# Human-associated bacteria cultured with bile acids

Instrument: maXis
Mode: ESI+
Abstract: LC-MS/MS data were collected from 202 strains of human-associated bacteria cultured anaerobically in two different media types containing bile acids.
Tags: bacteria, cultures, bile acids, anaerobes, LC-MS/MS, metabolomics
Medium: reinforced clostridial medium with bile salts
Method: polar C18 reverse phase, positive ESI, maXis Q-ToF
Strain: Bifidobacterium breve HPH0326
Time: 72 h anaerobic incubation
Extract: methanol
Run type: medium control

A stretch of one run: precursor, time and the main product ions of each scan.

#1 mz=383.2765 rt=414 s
#Peak m/z,Relative
83.0596,7
93.0696,9
109.0245,9
179.1156,8
223.0968,8
231.0560,13
237.1121,10
250.1727,9
253.7479,6
381.2169,6
383.2764,100

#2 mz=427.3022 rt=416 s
#Peak m/z,Relative
90.9767,70
97.0995,5
121.0244,6
131.0050,4
147.0059,7
158.9625,66
184.8900,5
226.9554,18
240.2326,4
242.8434,4
271.2229,4
301.1367,7
311.2927,4
315.1237,7
316.1169,3
357.1510,26
358.1531,4
360.1156,4
370.1560,5
381.3084,5
386.2757,6
407.2166,4
425.2838,25
427.3009,100

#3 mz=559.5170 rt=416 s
#Peak m/z,Relative
90.9759,49
123.0391,8
128.9533,15
132.9840,14
148.9342,9
158.9639,18
184.8895,24
196.9773,10
216.9464,16
218.0801,13
218.9208,8
221.1139,16
226.9504,7
242.8878,8
251.1736,8
261.0526,10
284.2689,10
286.9772,14
311.2948,14
328.2331,11
357.1487,27
358.1502,11
425.1289,8
426.9725,8
427.2423,9
427.3523,9
494.7639,13
500.7228,9
501.3817,11
503.3380,7
536.3506,8
540.4500,11
557.3469,12
557.3852,10
557.4322,13
559.5157,100

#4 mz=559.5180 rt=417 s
#Peak m/z,Relative
90.9752,6
91.9798,5
158.9578,7
172.9585,5
199.1282,5
216.9275,7
226.9508,18
235.1305,5
240.2282,5
240.8875,5
256.2650,6
279.1140,5
283.2657,15
284.8181,5
287.9873,6
288.1532,6
294.0871,4
307.1757,5
309.1353,6
310.8716,5
310.9184,5
330.8857,6
333.1147,5
354.2726,6
357.1470,13
358.1532,5
363.1568,5
421.2343,3
474.5172,9
514.3546,4
514.4763,5
557.3248,6
557.3610,7
557.4508,5
557.6075,7
559.5186,100

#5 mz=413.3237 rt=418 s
#Peak m/z,Relative
103.0533,8
183.0991,6
211.0374,13
229.1499,9
242.8391,6
276.9490,8
321.7162,13
371.1597,5
372.1481,7
373.1552,9
413.3218,100

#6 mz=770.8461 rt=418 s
#Peak m/z,Relative
90.9764,17
148.9478,3
155.1101,4
158.9621,13
164.0079,4
200.9504,11
226.9518,100
240.0706,4
242.8436,4
289.1364,4
359.2498,3
362.8463,9
362.9316,13
371.1628,4
435.2473,4
437.1928,8
497.1424,4
567.8250,4
613.4810,3
624.6176,3
751.4936,5

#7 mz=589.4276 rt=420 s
#Peak m/z,Relative
82.9459,3
90.9754,25
128.9508,5
150.0243,2
155.1127,3
157.9794,2
158.9614,13
179.1040,3
182.8933,3
184.8890,50
185.8899,5
190.9237,3
200.9539,9
209.0693,3
226.9499,6
249.1290,3
250.1781,11
250.8817,7
252.8761,52
253.8797,4
283.2684,3
316.1963,3
320.8604,9
336.3261,4
373.2063,2
449.2970,2
485.3381,2
515.2087,2
554.3725,6
554.8854,6
586.4650,3
587.3236,2
587.4056,5
587.4917,3
587.5528,7
589.4296,100

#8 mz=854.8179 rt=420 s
#Peak m/z,Relative
109.0988,9
174.9522,37
200.9525,37
226.9479,38
242.9395,31
265.2563,7
310.9280,53
320.8698,20
336.9220,29
342.0311,8
353.2895,7
362.9235,12
377.2427,12
378.9176,100
379.9165,12
380.7392,7
382.9550,8
404.9193,12
430.9364,11
446.9081,52
447.9123,10
448.9145,8
514.8854,29
556.8788,7
566.8935,12
582.8741,32
584.8696,10
650.8526,8
666.8749,8
670.6284,10
692.8589,7
698.4598,10
725.5046,8
734.4872,7
734.8300,7
793.6256,9

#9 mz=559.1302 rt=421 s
#Peak m/z,Relative
80.9471,14
90.9776,9
128.9529,9
145.0224,3
157.1189,4
158.9633,7
186.9211,4
200.9477,7
216.9222,13
226.9534,16
256.0113,3
263.2030,3
267.1279,3
267.9965,3
271.9059,5
283.2623,17
284.2665,5
284.3000,4
285.0301,3
288.1503,4
290.0036,5
299.0661,3
301.0671,6
306.9249,4
308.8993,4
311.2939,12
312.2988,18
354.2974,3
357.1432,8
359.1441,5
389.2108,4
434.1296,5
475.3033,4
491.3847,4
556.3509,3
559.1284,100
